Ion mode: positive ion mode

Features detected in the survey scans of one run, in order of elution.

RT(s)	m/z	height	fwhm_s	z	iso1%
1065	652.636	7.9e1	4	-	-
1065	704.673	6.6e1	4	-	-
1065	665.650	6.6e1	8	-	-
1065	601.529	6.3e1	13	-	-
1065	587.514	5.8e1	11	-	-
1065	563.516	5.8e1	11	-	-
1065	732.706	4.3e1	5	-	-
1065	533.457	4.3e1	6	-	-
1065	742.481	1.9e1	3	-	-
1065	661.614	7.9e1	17	-	-
1065	551.516	6.1e1	7	-	-
1065	675.640	5.9e1	4	-	-
1065	586.511	4.7e1	5	-	-
1065	535.484	4.2e1	4	-	-
1066	581.553	7.5e1	8	-	-
1066	656.593	6.5e1	5	-	-
1066	698.622	5.0e1	4	-	-
1066	393.298	2.7e1	4	-	-
1066	326.869	1.7e1	6	-	-
1067	591.539	7.6e1	4	-	-
1067	626.586	7.5e1	4	-	-
1067	567.547	7.1e1	3	-	-
1067	617.551	6.6e1	4	-	-
1067	589.530	6.4e1	16	-	-
1067	686.630	6.2e1	7	-	-
1067	546.483	5.3e1	4	-	-
1067	640.557	4.2e1	5	-	-
1067	558.488	3.8e1	7	-	-
1067	559.482	3.4e1	4	-	-
1067	507.445	3.0e1	4	-	-
1067	740.681	2.9e1	5	-	-
1067	129.987	2.5e1	3	-	-
1067	764.685	2.2e1	4	-	-
1067	631.568	7.3e1	11	-	-
1067	561.489	5.6e1	4	-	-
1067	639.645	5.1e1	8	-	-
1067	555.550	3.7e1	2	-	-
1068	573.496	3.9e1	3	-	-
1068	527.833	8.3e1	4	-	-
1069	284.904	7.7e1	3	-	-
1069	375.784	5.9e1	3	-	-
1069	121.958	5.0e1	2	-	-
1069	373.783	4.9e1	2	-	-
1069	103.503	4.5e1	2	-	-
1070	201.970	7.9e1	3	-	-
1070	140.953	6.6e1	4	-	-
1070	358.802	6.2e1	6	-	-
1070	157.999	3.2e1	4	-	-
1070	387.793	2.2e1	4	-	-
1071	420.782	3.7e1	7	-	-
1071	422.784	2.8e1	3	-	-
1072	169.973	6.6e1	11	-	-
1072	399.813	1.8e1	3	-	-
1072	215.885	1.7e1	4	-	-
1072	109.018	1.6e1	10	-	-
1072	239.885	5.9e1	3	-	-
1073	313.808	4.0e1	4	-	-
1073	446.701	3.5e1	3	-	-
1073	425.761	3.5e1	4	-	-
1073	174.948	2.3e1	4	-	-
1073	133.925	6.7e1	4	-	-
1073	174.952	5.8e1	3	-	-
1073	253.899	4.1e1	4	-	-
1073	294.858	3.7e1	4	-	-
1073	125.960	2.1e1	4	-	-
1074	320.864	5.0e1	3	-	-
1074	160.951	3.3e1	5	-	-
1074	348.769	1.8e1	4	-	-
1074	112.955	6.9e1	19	-	-
1074	126.960	3.6e1	4	-	-
1074	292.874	2.7e1	3	-	-
1075	171.989	7.7e1	7	-	-
1075	139.962	6.1e1	2	-	-
1075	259.879	5.1e1	3	-	-
1075	408.782	4.7e1	3	-	-
1076	159.958	7.4e1	8	-	-
1076	143.959	3.9e1	3	-	-
1076	110.518	3.5e1	6	-	-
1076	187.956	2.4e1	7	-	-
1076	152.997	1.8e1	5	-	-
1076	114.964	7.8e1	25	-	-
1076	305.852	4.2e1	4	-	-
1076	146.973	3.1e1	6	-	-
1076	127.452	2.1e1	9	-	-
1077	110.516	3.5e1	7	-	-
1077	125.963	2.8e1	4	-	-
1078	147.965	7.0e1	13	-	-
1078	185.958	5.7e1	9	-	-
1078	307.846	2.4e1	3	-	-
1078	451.779	2.1e1	4	-	-
1078	484.799	1.6e1	4	-	-
1078	363.793	2.0e1	4	-	-
1078	103.952	1.9e1	9	-	-
1078	151.948	1.5e1	3	-	-
1079	210.917	5.8e1	8	-	-
1079	304.877	2.4e1	4	-	-
1079	144.978	3.2e1	6	-	-
1079	249.384	2.5e1	8	-	-
1079	185.911	2.1e1	12	-	-
1079	607.636	1.7e1	5	-	-
